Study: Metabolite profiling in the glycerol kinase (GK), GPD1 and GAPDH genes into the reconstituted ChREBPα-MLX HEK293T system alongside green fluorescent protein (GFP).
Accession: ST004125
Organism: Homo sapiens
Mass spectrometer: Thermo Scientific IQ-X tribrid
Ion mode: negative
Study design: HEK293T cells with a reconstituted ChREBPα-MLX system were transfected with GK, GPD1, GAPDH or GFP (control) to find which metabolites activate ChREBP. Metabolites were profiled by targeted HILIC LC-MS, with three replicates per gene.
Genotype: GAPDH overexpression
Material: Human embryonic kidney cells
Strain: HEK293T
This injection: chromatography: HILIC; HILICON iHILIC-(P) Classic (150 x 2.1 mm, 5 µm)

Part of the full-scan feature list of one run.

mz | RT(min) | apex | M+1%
676.614 | 15.22 | 1.4e4 | -
622.646 | 15.22 | 1.4e4 | -
441.759 | 15.22 | 1.3e4 | -
359.814 | 15.22 | 1.3e4 | -
172.926 | 15.22 | 1.3e4 | -
376.829 | 15.22 | 1.3e4 | -
720.605 | 15.22 | 1.3e4 | -
552.678 | 15.25 | 7.9e4 | -
196.926 | 15.25 | 7.6e4 | -
114.980 | 15.25 | 6.9e4 | -
634.623 | 15.25 | 6.6e4 | -
596.667 | 15.25 | 6.2e4 | -
458.755 | 15.25 | 5.2e4 | -
260.905 | 15.25 | 5.1e4 | -
74.968 | 15.25 | 4.4e4 | -
636.622 | 15.25 | 4.1e4 | -
317.823 | 15.25 | 4.0e4 | -
334.838 | 15.25 | 3.9e4 | -
554.676 | 15.25 | 3.6e4 | -
240.857 | 15.25 | 3.6e4 | -
598.666 | 15.25 | 2.8e4 | -
756.562 | 15.25 | 2.8e4 | -
718.606 | 15.25 | 2.6e4 | -
373.789 | 15.25 | 2.3e4 | -
500.708 | 15.25 | 2.0e4 | -
460.754 | 15.25 | 2.0e4 | -
301.828 | 15.25 | 2.0e4 | -
438.772 | 15.25 | 1.9e4 | -
418.762 | 15.25 | 1.8e4 | -
758.560 | 15.25 | 1.8e4 | -
512.742 | 15.25 | 1.8e4 | -
296.824 | 15.25 | 1.8e4 | -
495.727 | 15.25 | 1.6e4 | -
319.821 | 15.25 | 1.3e4 | -
540.700 | 15.25 | 1.3e4 | -
423.766 | 15.25 | 1.3e4 | -
357.794 | 15.25 | 1.2e4 | -
638.621 | 15.25 | 1.2e4 | -
594.688 | 15.25 | 1.2e4 | -
430.739 | 15.27 | 1.4e5 | -
512.685 | 15.27 | 1.0e5 | -
432.738 | 15.27 | 6.0e4 | -
514.683 | 15.27 | 5.4e4 | -
436.773 | 15.27 | 5.2e4 | -
474.729 | 15.27 | 4.5e4 | -
612.641 | 15.27 | 2.5e4 | -
568.652 | 15.27 | 2.0e4 | -
476.728 | 15.27 | 1.9e4 | -
236.872 | 15.27 | 1.8e4 | -
378.769 | 15.27 | 1.8e4 | -
390.805 | 15.27 | 1.7e4 | -
650.597 | 15.27 | 1.7e4 | -
154.921 | 15.27 | 1.6e4 | -
154.919 | 15.27 | 1.4e4 | -
570.650 | 15.27 | 1.4e4 | -
455.735 | 15.27 | 1.3e4 | -
652.596 | 15.27 | 1.3e4 | -
160.957 | 15.27 | 1.3e4 | -
734.579 | 15.27 | 1.2e4 | -
198.913 | 15.27 | 1.2e4 | -
736.578 | 15.27 | 1.2e4 | -
614.640 | 15.30 | 1.7e4 | -
116.962 | 15.33 | 5.5e4 | -
100.965 | 15.33 | 2.0e4 | -
160.956 | 15.33 | 1.9e4 | -
72.971 | 15.33 | 1.6e4 | -
144.991 | 15.33 | 1.3e4 | -
72.971 | 15.35 | 1.8e4 | -
130.975 | 15.35 | 1.7e4 | -
97.984 | 15.35 | 1.5e4 | -
134.926 | 15.35 | 1.5e4 | -
90.936 | 15.38 | 2.5e4 | -
96.977 | 15.41 | 2.4e4 | -
126.031 | 15.46 | 4.3e4 | -
115.003 | 15.46 | 1.3e4 | -
224.165 | 15.52 | 4.0e4 | -
114.902 | 15.52 | 2.2e4 | -
125.024 | 15.52 | 2.1e4 | -
126.031 | 15.57 | 5.1e4 | -
121.041 | 15.65 | 8.8e4 | 8
97.029 | 15.68 | 1.6e4 | -
145.098 | 15.73 | 2.3e4 | -
126.031 | 15.76 | 5.1e4 | -
178.840 | 15.76 | 1.2e4 | -
78.959 | 15.82 | 2.0e4 | -
124.007 | 15.84 | 1.3e4 | -
134.047 | 15.87 | 1.6e5 | -
77.969 | 15.90 | 1.2e4 | -
130.087 | 15.92 | 9.3e4 | -
306.076 | 15.95 | 2.9e4 | -
116.072 | 15.98 | 8.5e4 | -
126.031 | 15.98 | 5.4e4 | 7
123.902 | 16.09 | 1.3e4 | -
265.148 | 16.17 | 6.4e4 | -
283.264 | 16.17 | 1.8e4 | -
134.047 | 16.20 | 1.6e5 | -
98.967 | 16.20 | 6.4e4 | -
248.973 | 16.20 | 5.1e4 | -
131.035 | 16.20 | 1.7e4 | -
96.977 | 16.22 | 3.7e4 | -
197.097 | 16.25 | 1.3e4 | -
84.009 | 16.41 | 1.5e4 | -
122.967 | 16.47 | 5.8e4 | -
162.960 | 16.47 | 3.3e4 | -
166.957 | 16.47 | 2.9e4 | -
164.071 | 16.47 | 2.2e4 | -
310.877 | 16.47 | 2.1e4 | -
188.939 | 16.47 | 2.0e4 | -
228.932 | 16.47 | 1.9e4 | -
134.047 | 16.52 | 1.6e5 | -
112.985 | 16.52 | 9.0e4 | -
161.045 | 16.52 | 3.4e4 | -
89.022 | 16.52 | 2.1e4 | -
293.176 | 16.52 | 1.2e4 | -
95.980 | 16.60 | 5.8e4 | -
118.051 | 16.63 | 1.3e5 | 5
124.007 | 16.63 | 3.4e4 | -
145.062 | 16.63 | 2.4e4 | -
103.999 | 16.63 | 1.9e4 | -
146.046 | 16.63 | 1.3e4 | -
126.031 | 16.66 | 5.4e4 | -
91.028 | 16.66 | 1.8e4 | -
112.999 | 16.66 | 1.3e4 | -
120.972 | 16.76 | 2.5e4 | -
102.020 | 16.79 | 5.0e4 | -
96.977 | 16.85 | 3.8e4 | -
166.957 | 16.85 | 2.1e4 | -
162.960 | 16.85 | 1.5e4 | -
188.939 | 16.85 | 1.4e4 | -
310.877 | 16.85 | 1.2e4 | -
171.139 | 16.87 | 1.2e4 | -
88.040 | 16.93 | 1.8e5 | -
94.983 | 16.93 | 2.7e4 | -
172.970 | 16.98 | 1.7e4 | -
122.967 | 17.06 | 4.4e4 | -
166.957 | 17.06 | 2.8e4 | -
188.939 | 17.06 | 2.1e4 | -
162.960 | 17.06 | 1.8e4 | -
143.035 | 17.06 | 1.6e4 | -
101.024 | 17.09 | 9.2e4 | -
73.029 | 17.09 | 1.8e4 | -
102.056 | 17.15 | 5.5e4 | -
116.928 | 17.17 | 4.3e4 | -
255.233 | 17.17 | 3.9e4 | 20
178.843 | 17.20 | 2.2e4 | -
89.027 | 17.28 | 6.5e4 | -
308.186 | 17.28 | 1.3e4 | -
93.034 | 17.31 | 3.1e4 | -
85.029 | 17.31 | 2.4e4 | -
101.024 | 17.34 | 8.9e4 | -
140.996 | 17.34 | 2.9e4 | -
180.840 | 17.34 | 2.1e4 | -
181.072 | 17.34 | 1.7e4 | -
157.123 | 17.34 | 1.5e4 | -
126.031 | 17.36 | 6.2e4 | -
306.171 | 17.36 | 1.3e4 | -
122.967 | 17.39 | 3.9e4 | -
162.960 | 17.39 | 2.6e4 | -
228.932 | 17.39 | 1.4e4 | -
188.939 | 17.39 | 1.3e4 | -
310.877 | 17.39 | 1.3e4 | -
136.051 | 17.39 | 1.2e4 | -
90.028 | 17.42 | 9.9e4 | -
176.843 | 17.42 | 3.5e4 | -
95.980 | 17.44 | 5.9e4 | -
71.014 | 17.44 | 1.8e4 | -
90.028 | 17.47 | 8.8e4 | -
212.075 | 17.47 | 2.5e4 | -
92.025 | 17.53 | 1.3e4 | -
122.967 | 17.55 | 4.3e4 | -
166.957 | 17.55 | 2.2e4 | -
115.059 | 17.55 | 1.9e4 | -
188.939 | 17.55 | 1.9e4 | -
162.960 | 17.55 | 1.8e4 | -
112.985 | 17.58 | 9.4e4 | -
99.009 | 17.58 | 1.7e4 | -
165.019 | 17.61 | 4.5e4 | -
166.054 | 17.61 | 4.2e4 | -
113.024 | 17.61 | 2.2e4 | -
137.035 | 17.61 | 1.8e4 | -
72.009 | 17.61 | 1.5e4 | -
103.040 | 17.61 | 1.3e4 | -
124.040 | 17.63 | 3.9e4 | -
169.098 | 17.63 | 3.9e4 | -
135.045 | 17.63 | 2.9e4 | -
130.051 | 17.63 | 2.7e4 | -
123.045 | 17.63 | 2.3e4 | -
170.997 | 17.63 | 1.7e4 | -
134.894 | 17.63 | 1.6e4 | -
129.039 | 17.63 | 1.4e4 | -
134.047 | 17.66 | 1.8e5 | -
172.958 | 17.69 | 8.1e4 | -
91.022 | 17.69 | 2.8e4 | -
146.025 | 17.69 | 1.2e4 | -
179.056 | 17.72 | 1.2e5 | -
142.051 | 17.72 | 5.2e4 | -
194.906 | 17.72 | 4.4e4 | -
140.046 | 17.72 | 1.7e4 | -
144.066 | 17.72 | 1.2e4 | -
116.035 | 17.74 | 3.6e4 | -
129.056 | 17.74 | 2.5e4 | -
115.004 | 17.74 | 1.8e4 | -
107.025 | 17.74 | 1.2e4 | -
91.030 | 17.77 | 3.3e4 | -
127.051 | 17.77 | 3.1e4 | -
142.900 | 17.77 | 1.2e4 | -
123.056 | 17.80 | 1.7e4 | -
111.009 | 17.80 | 1.5e4 | -
126.056 | 17.80 | 1.4e4 | -
143.108 | 17.80 | 1.3e4 | -
98.967 | 17.82 | 6.8e4 | -
100.040 | 17.82 | 4.0e4 | -
117.019 | 17.82 | 2.7e4 | -
85.004 | 17.82 | 2.7e4 | -
101.024 | 17.85 | 1.0e5 | -
154.947 | 17.85 | 2.2e4 | -
74.994 | 17.85 | 2.0e4 | -
88.004 | 17.85 | 1.6e4 | -
270.812 | 17.88 | 7.1e4 | -
97.041 | 17.88 | 2.8e4 | -
127.015 | 17.91 | 4.1e4 | -
91.040 | 17.91 | 2.9e4 | -
208.934 | 17.91 | 1.4e4 | -
94.984 | 17.91 | 1.3e4 | -
125.035 | 17.93 | 2.9e4 | -
90.971 | 17.93 | 2.8e4 | -
115.076 | 17.93 | 1.3e4 | -
202.072 | 17.93 | 1.2e4 | -
152.046 | 17.93 | 1.2e4 | -
139.051 | 17.93 | 1.2e4 | -
80.965 | 17.96 | 1.1e5 | -
87.009 | 17.96 | 8.7e4 | -
82.030 | 17.96 | 4.9e4 | -
86.025 | 17.96 | 4.2e4 | -
122.025 | 17.96 | 3.3e4 | -
87.045 | 17.96 | 2.3e4 | -
295.807 | 17.96 | 1.1e4 | -
134.036 | 17.96 | 1.1e4 | -
126.905 | 17.99 | 1.3e5 | -
121.029 | 17.99 | 8.4e4 | -
110.025 | 17.99 | 2.7e4 | -
94.983 | 17.99 | 2.4e4 | -
115.051 | 17.99 | 1.3e4 | -
